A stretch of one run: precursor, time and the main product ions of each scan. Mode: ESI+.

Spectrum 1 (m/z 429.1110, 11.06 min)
73.0461,1.000; 90.9840,0.034; 147.0311,0.214; 148.9810,0.391; 207.0700,0.070; 225.0580,0.033; 325.0551,0.285; 341.0360,0.619; 341.9540,0.027; 358.9790,0.154

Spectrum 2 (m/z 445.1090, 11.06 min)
73.0070,1.000; 90.9940,0.039; 147.0850,0.239; 149.0121,0.369; 206.9701,0.124; 225.0350,0.272; 281.0670,0.032; 324.7330,0.052; 325.1580,0.166; 341.0760,0.461; 358.8790,0.281

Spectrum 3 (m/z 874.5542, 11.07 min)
146.9890,0.112; 465.3481,0.022; 601.6100,0.087; 623.5690,0.308; 624.7890,0.041; 747.5800,0.314; 806.6481,1.000; 807.4761,0.083; 807.9760,0.025

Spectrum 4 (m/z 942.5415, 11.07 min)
146.9260,0.128; 601.6920,0.064; 623.5510,0.331; 747.5341,0.153; 806.2410,0.024; 806.6310,1.000; 807.2490,0.059; 807.6600,0.071

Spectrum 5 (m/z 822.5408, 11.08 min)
162.9880,0.304; 284.9000,0.026; 355.9420,0.028; 401.1750,0.036; 476.9320,0.021; 478.2280,0.025; 489.0930,0.033; 491.0721,0.073; 504.9011,0.029; 506.7900,0.030; 507.1830,0.028; 601.5950,0.066; 639.4690,0.151; 699.0620,0.036; 735.5060,0.026; 763.1161,0.037; 763.5370,1.000; 764.0490,0.057; 764.5710,0.039

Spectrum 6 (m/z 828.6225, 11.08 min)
572.2841,0.022; 741.5021,0.187; 760.6071,0.167; 784.1971,0.022; 784.6510,1.000; 785.4351,0.031; 785.8470,0.023

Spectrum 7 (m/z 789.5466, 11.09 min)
170.0741,0.028; 265.1810,0.024; 575.5230,0.132; 576.2640,0.022; 576.6180,0.209; 603.6100,0.135; 604.6321,1.000; 605.3901,0.059

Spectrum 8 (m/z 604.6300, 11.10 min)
79.0740,0.214; 79.9501,0.040; 81.1021,0.927; 81.9951,0.044; 83.0770,0.584; 85.1050,0.197; 91.1010,0.049; 93.1070,0.298; 95.0390,1.000; 97.1171,0.542; 98.0840,0.068; 107.1131,0.222; 109.0531,0.544; 110.0901,0.049; 119.1310,0.053; 121.0710,0.499; 123.1430,0.153; 127.0910,0.033; 135.1600,0.369; 136.1371,0.062; 137.1510,0.074; 149.0570,0.166; 151.0800,0.051; 153.1381,0.046; 161.0710,0.037; 163.0870,0.094; 177.2191,0.039; 247.2421,0.054; 265.2910,0.035

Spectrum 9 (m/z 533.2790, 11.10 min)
72.0270,1.000; 136.8910,0.126; 174.0010,0.238; 253.9400,0.264; 326.2460,0.155; 461.1230,0.483; 463.2640,0.161

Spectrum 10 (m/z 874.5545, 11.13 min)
146.9340,0.108; 601.5511,0.068; 623.2260,0.030; 623.5920,0.403; 624.0370,0.028; 624.3930,0.029; 747.4710,0.281; 747.8600,0.050; 806.6160,1.000; 807.5390,0.024; 808.3150,0.022

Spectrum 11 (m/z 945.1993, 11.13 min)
146.9380,0.570; 300.9880,0.245; 311.2110,0.368; 418.8590,0.405; 476.1420,0.162; 570.9011,0.194; 602.3630,0.352; 606.5890,0.597; 698.7210,0.177; 750.5250,0.217; 808.7000,1.000; 809.6201,0.665; 910.4650,0.268

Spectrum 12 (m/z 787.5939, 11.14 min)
95.1310,0.020; 184.0350,0.066; 575.5571,0.153; 603.6240,1.000; 604.4481,0.032; 604.9190,0.022; 744.6760,0.022

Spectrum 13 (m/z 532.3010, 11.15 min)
72.0321,1.000; 173.8870,0.095; 183.0040,0.049; 213.8310,0.069; 254.0420,0.452; 325.3220,0.137; 461.4550,0.173

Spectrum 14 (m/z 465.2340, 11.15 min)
124.8870,1.000

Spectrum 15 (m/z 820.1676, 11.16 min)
90.9480,0.057; 149.0740,0.110; 166.9530,0.054; 221.0920,0.165; 223.1110,0.147; 224.8801,0.093; 227.1090,0.056; 281.1340,0.160; 285.0010,0.116; 297.2560,0.064; 299.1190,0.176; 341.0361,0.049; 344.9110,0.110; 355.0690,0.845; 356.0170,0.055; 371.1351,0.327; 400.9660,0.624; 414.9150,0.430; 418.8391,0.230; 419.3560,0.048; 431.4181,0.045; 474.9420,0.352; 475.3830,0.066; 489.0441,1.000; 504.9850,0.288; 534.9600,0.060; 548.8020,0.058; 562.6910,0.083; 563.0300,0.260; 577.8380,0.057; 608.9781,0.198; 637.0050,0.049; 695.1650,0.059; 697.0850,0.103; 698.0850,0.085; 733.4060,0.089

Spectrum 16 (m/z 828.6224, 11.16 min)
184.0320,1.000; 222.1350,0.032; 504.3250,0.021; 601.4950,0.021; 717.4601,0.065; 741.3490,0.059; 760.6040,0.249; 761.6100,0.021; 784.6301,0.840; 785.2820,0.021; 790.7610,0.041; 819.7950,0.022

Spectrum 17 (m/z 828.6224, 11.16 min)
463.1580,0.029; 692.7800,0.034; 741.5570,0.568; 742.5930,0.060; 760.5580,0.631; 782.6111,0.044; 783.9971,0.025; 784.6401,1.000; 785.1241,0.039

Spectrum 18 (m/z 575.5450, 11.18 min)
79.1141,0.217; 81.1090,1.000; 83.0060,0.475; 84.0241,0.070; 85.0680,0.382; 92.9880,0.258; 94.0610,0.031; 95.0530,0.948; 96.0660,0.031; 98.9460,0.024; 105.0690,0.067; 106.9840,0.179; 109.1161,0.571; 121.0270,0.080; 123.1300,0.289; 124.9900,0.038; 127.1350,0.035; 133.1131,0.248; 135.0900,0.149; 137.1440,0.157; 137.9780,0.037; 147.0811,0.059; 151.0730,0.028; 153.0890,0.069; 158.9900,0.035; 161.1600,0.039; 163.0230,0.109; 175.0551,0.055; 177.2010,0.066; 189.0870,0.024; 245.0090,0.036; 263.0880,0.051; 265.1420,0.065; 313.3340,0.050; 337.1840,0.048; 575.5391,0.096

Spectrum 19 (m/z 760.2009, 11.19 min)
91.0820,0.038; 149.0590,0.034; 184.0690,0.324; 185.0260,0.076; 223.0470,0.169; 225.0160,0.058; 281.0790,0.082; 285.0310,0.236; 297.1360,0.063; 299.0601,0.126; 341.0251,0.082; 355.0911,1.000; 355.8450,0.051; 358.9890,0.254; 371.0960,0.462; 371.7680,0.025; 373.0000,0.024; 429.1000,0.300; 445.1461,0.119; 460.9150,0.026; 575.5980,0.053; 637.1431,0.024

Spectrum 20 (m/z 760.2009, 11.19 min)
250.9150,0.094; 266.9750,0.283; 269.0150,0.032; 281.0360,0.085; 285.0080,0.038; 324.9800,0.082; 341.0041,0.351; 354.7090,0.027; 355.0620,0.819; 371.1090,1.000; 373.1310,0.073; 415.2610,0.092; 416.0960,0.032; 429.0800,0.425; 439.2170,0.237; 441.0160,0.028; 441.3510,0.030; 444.4191,0.025; 445.0911,0.526; 446.8091,0.030; 461.2500,0.070; 478.2470,0.042; 480.2030,0.112; 482.2200,0.055; 497.3580,0.042; 502.4021,0.026; 503.4001,0.051; 504.3030,0.612; 506.2411,0.085; 575.5230,0.241; 615.5060,0.024; 639.3620,0.027; 717.5370,0.271; 725.5261,0.028; 742.2640,0.028; 743.4830,0.135

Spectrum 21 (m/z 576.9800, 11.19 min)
79.0170,0.065; 81.0940,1.000; 82.0980,0.146; 84.0860,0.056; 85.0940,0.383; 90.8730,0.047; 93.1280,0.211; 96.0620,0.157; 96.9951,0.180; 98.0900,0.029; 99.0891,0.034; 104.9760,0.027; 107.0620,0.100; 110.1151,0.146; 111.0940,0.095; 112.0100,0.043; 118.9930,0.047; 121.1060,0.116; 123.1171,0.281; 127.0550,0.025; 133.1470,0.070; 134.0170,0.044; 135.0050,0.054; 136.1490,0.044; 137.0590,0.067; 138.0170,0.024; 147.0231,0.035; 149.0840,0.084; 153.1341,0.044; 163.0640,0.037; 163.9880,0.036; 175.1310,0.044; 176.1400,0.051; 193.0840,0.025; 239.2171,0.025; 263.2130,0.058

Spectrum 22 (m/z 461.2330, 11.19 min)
183.1300,0.587; 459.1440,1.000

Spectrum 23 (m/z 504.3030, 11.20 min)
148.9381,0.256; 151.0170,0.098; 167.9350,1.000; 182.7850,0.068; 199.0150,0.280; 226.0561,0.696; 281.1641,0.255; 282.2450,0.074; 385.0150,0.167; 400.8630,0.692; 415.6850,0.095; 461.1931,0.715; 461.5000,0.295; 504.3080,0.445

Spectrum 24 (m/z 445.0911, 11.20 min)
73.0370,1.000; 147.0401,0.227; 149.0011,0.437; 207.0300,0.071; 209.0850,0.024; 225.0920,0.172; 281.0100,0.033; 324.9590,0.357; 341.0471,0.628; 358.7340,0.032; 359.1170,0.064

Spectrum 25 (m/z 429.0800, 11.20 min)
72.9731,1.000; 90.9570,0.035; 146.9470,0.324; 148.9821,0.524; 167.0091,0.024; 207.0290,0.050; 224.9940,0.068; 325.0120,0.382; 341.0341,0.678; 342.0650,0.036; 358.9750,0.140

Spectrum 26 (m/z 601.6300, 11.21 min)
78.9690,0.123; 81.0820,1.000; 82.1031,0.044; 83.0890,0.470; 91.1240,0.094; 93.1031,0.335; 95.1200,0.862; 99.0280,0.025; 105.0431,0.072; 107.0740,0.260; 109.0541,0.522; 111.1140,0.173; 113.1360,0.041; 119.1110,0.056; 121.1180,0.420; 123.1190,0.236; 133.0261,0.091; 135.1210,0.268; 137.1340,0.097; 147.0250,0.064; 149.0811,0.138; 151.0591,0.072; 153.1501,0.074; 161.1420,0.070; 163.1121,0.115; 164.9840,0.034; 167.1850,0.021; 175.1300,0.036; 177.0780,0.025; 205.2191,0.021; 247.1361,0.051; 263.0950,0.026; 265.2320,0.056

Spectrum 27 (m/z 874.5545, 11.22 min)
105.1120,0.030; 108.9130,0.026; 147.0120,0.079; 205.0790,0.034; 270.9420,0.022; 283.0800,0.028; 465.0120,0.032; 496.0800,0.037; 577.3430,0.029; 601.3621,0.063; 601.7000,0.085; 602.0030,0.033; 602.8190,0.024; 614.0291,0.034; 623.5591,0.271; 747.5341,0.761; 748.1331,0.033; 748.7061,0.026; 776.6320,0.046; 789.4470,0.029; 806.4951,0.715; 806.8110,1.000; 807.3420,0.042; 808.5740,0.025; 814.4150,0.062; 828.5190,0.094; 830.2270,0.036; 857.7170,0.026

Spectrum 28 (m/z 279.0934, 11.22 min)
148.9251,0.442; 164.8931,0.221; 167.0300,0.162; 172.8070,0.106; 177.0690,0.127; 179.2110,0.136; 192.2100,0.109; 194.8070,0.157; 195.1720,0.496; 201.1110,0.132; 205.1130,0.131; 219.0180,0.514; 220.0800,0.054; 223.0160,1.000; 223.8100,0.067; 228.7731,0.144; 233.1511,0.231; 238.8090,0.110; 250.9880,0.887

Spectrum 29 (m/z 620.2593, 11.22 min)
120.9410,0.040; 123.0110,0.084; 130.0320,0.050; 132.9990,0.169; 149.0610,0.038; 159.0751,0.356; 161.0560,0.095; 221.1360,0.058; 233.2151,0.063; 238.9880,0.053; 276.9450,0.067; 277.3101,0.147; 282.9170,0.047; 284.8790,0.046; 289.3610,0.103; 290.9730,0.360; 307.2970,0.049; 315.2610,0.062; 319.2960,0.062; 341.0481,0.196; 342.9041,0.050; 351.0330,0.057; 359.2100,0.091; 365.1780,0.121; 367.0650,0.145; 422.7650,0.127; 423.0830,1.000; 423.4460,0.187; 424.2280,0.079; 437.1840,0.091; 439.0721,0.882; 439.3830,0.145; 496.9300,0.062; 512.9210,0.119; 585.2500,0.082; 603.5131,0.084

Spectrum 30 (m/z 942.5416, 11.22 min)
169.9540,0.032; 185.9110,0.028; 245.2450,0.059; 303.0570,0.073; 431.3290,0.044; 465.0530,0.047; 471.3200,0.037; 548.8200,0.023; 572.7360,0.058; 596.8060,0.070; 601.5941,0.136; 623.2220,0.038; 623.5411,0.398; 623.8850,0.055; 624.1910,0.052; 625.9700,0.031; 684.0750,0.030; 747.4870,0.411; 749.4170,0.037; 760.6750,0.120; 806.6090,1.000; 807.5911,0.193; 808.5950,0.033; 828.3950,0.053; 906.7840,0.059

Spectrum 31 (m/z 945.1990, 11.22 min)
97.1350,0.526; 309.0280,1.000; 319.2700,0.397; 363.8281,0.412; 575.9340,0.634; 625.5740,0.418; 749.5890,0.278; 808.6660,0.562; 809.1720,0.532; 809.5800,0.678

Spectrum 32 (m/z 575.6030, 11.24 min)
78.9640,0.102; 81.0531,1.000; 82.1090,0.031; 83.0260,0.275; 85.0810,0.364; 91.0940,0.099; 93.0171,0.206; 95.0591,0.896; 96.0500,0.035; 97.0750,0.227; 99.0771,0.042; 105.0850,0.070; 107.0510,0.133; 109.1100,0.508; 111.0900,0.073; 119.1170,0.085; 121.1440,0.164; 123.0871,0.206; 133.0780,0.096; 135.1560,0.124; 137.1021,0.114; 147.1040,0.078; 149.0450,0.023; 153.0901,0.026; 161.0791,0.040; 175.0250,0.063; 179.1601,0.041; 239.2340,0.034; 263.2220,0.064; 297.3530,0.021

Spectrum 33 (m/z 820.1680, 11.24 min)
131.0050,0.071; 149.0200,0.115; 223.0420,0.377; 265.0920,0.073; 280.9581,0.393; 284.9590,0.143; 297.1151,0.420; 299.0171,0.376; 327.0260,0.094; 340.8960,0.087; 344.9830,0.265; 355.0180,0.905; 358.9960,0.148; 371.0720,0.410; 401.0691,0.642; 414.9710,0.534; 415.2720,0.241; 418.4820,0.080; 418.9641,0.415; 419.4010,0.089; 431.0730,0.065; 460.6740,0.070; 475.0750,0.423; 479.3390,0.075; 489.0660,1.000; 504.9460,0.184; 505.3200,0.160; 534.8661,0.160; 563.0870,0.484; 563.5491,0.096; 697.0100,0.105; 697.3720,0.071; 699.5170,0.105; 760.4580,0.336; 761.6970,0.069; 803.4020,0.119

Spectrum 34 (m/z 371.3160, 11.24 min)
68.9530,0.025; 71.0941,0.109; 72.9390,0.065; 91.0540,0.069; 100.9961,0.285; 111.0491,0.474; 129.0570,1.000; 147.0620,0.476; 166.1601,0.025; 279.3240,0.021; 284.9401,0.130; 329.1840,0.022; 355.0190,0.067

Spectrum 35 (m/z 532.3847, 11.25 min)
89.0360,0.340; 106.1040,0.055; 121.1320,0.128; 130.9420,0.053; 133.0730,0.665; 134.0220,0.058; 149.1200,0.050; 155.0300,0.072; 165.1061,0.067; 166.9591,0.148; 177.0190,0.130; 208.9870,0.294; 220.9621,0.141; 233.1770,0.178; 234.9890,0.120; 243.0971,0.160; 259.1620,0.066; 274.8190,0.169; 277.1630,0.439; 303.1730,0.129; 315.0060,0.106; 321.1980,0.143; 328.9401,0.113; 345.9680,0.112; 347.0480,0.144; 359.2200,0.121; 403.2150,0.754; 435.7160,0.108; 459.2250,0.078; 472.1711,0.197; 472.8860,0.086; 497.3980,0.054; 515.3400,1.000; 515.8011,0.290; 516.3820,0.062

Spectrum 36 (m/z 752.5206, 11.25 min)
121.0430,0.077; 177.2170,0.038; 184.2221,0.052; 215.0341,0.033; 227.2190,0.073; 283.2820,0.034; 421.0911,0.038; 433.2560,0.042; 457.4271,0.057; 565.6191,0.040; 575.6080,0.361; 597.6090,0.312; 615.3360,0.059; 695.3600,1.000; 695.7430,0.117; 716.6220,0.032

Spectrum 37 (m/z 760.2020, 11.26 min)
91.0680,0.020; 149.0470,0.027; 184.0430,0.139; 185.0570,0.029; 223.0661,0.178; 225.0650,0.046; 267.0041,0.021; 281.0521,0.106; 285.0080,0.203; 297.1121,0.058; 298.9710,0.152; 341.0331,0.124; 355.1040,1.000; 358.9460,0.237; 371.1370,0.518; 429.1041,0.332; 445.1870,0.135; 575.5370,0.037

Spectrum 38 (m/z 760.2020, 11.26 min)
222.9801,0.031; 250.9430,0.169; 267.0041,0.305; 268.9651,0.047; 281.0340,0.066; 285.0130,0.035; 324.9710,0.110; 338.9980,0.023; 340.9901,0.402; 354.6681,0.031; 355.0700,0.950; 355.6860,0.027; 358.9951,0.025; 371.0740,1.000; 371.9660,0.029; 415.1671,0.058; 429.1310,0.547; 439.2950,0.190; 445.1610,0.632; 461.2180,0.033; 480.3170,0.095; 482.2371,0.024; 504.2841,0.296; 505.2740,0.026; 575.5100,0.099; 653.0260,0.027; 717.5090,0.162

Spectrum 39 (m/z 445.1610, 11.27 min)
72.9680,1.000; 91.1010,0.039; 147.0760,0.203; 149.0090,0.324; 207.0120,0.119; 208.9460,0.026; 222.9650,0.024; 225.0210,0.159; 280.9130,0.023; 325.0201,0.255; 340.9360,0.355; 341.2580,0.107; 341.8160,0.035; 359.0930,0.156

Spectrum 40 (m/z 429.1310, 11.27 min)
73.0541,1.000; 146.9890,0.281; 149.0051,0.380; 206.9730,0.023; 224.9600,0.080; 325.0090,0.389; 326.1071,0.022; 340.9890,0.441; 341.8580,0.023; 342.2010,0.042; 359.0591,0.102; 360.2050,0.020

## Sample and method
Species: Komagataella phaffii
Mass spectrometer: Orbitrap ID-X
Preparation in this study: Reverse phase Acquity HSS T3 column (2.1x150 mm, 1.8 um), ACN/water and IPA/ACN with ammonium formate and formic acid, 23 min gradient; Orbitrap ID-X, positive mode, MSn with ion trap MS3.
Study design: Lipidomics of the yeast Komagataella phaffii by reverse-phase LC-MS/MS and MSn on an Orbitrap ID-X. The data set serves lipid annotation using MS3 fragmentation; no experimental groups are compared.
Run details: method: reverse phase, positive mode, MSn (MS3) on Orbitrap ID-X; material: yeast cells
Dataset: Komagataella phaffii lipids RP IDX
Keywords: yeast, RP, lipids
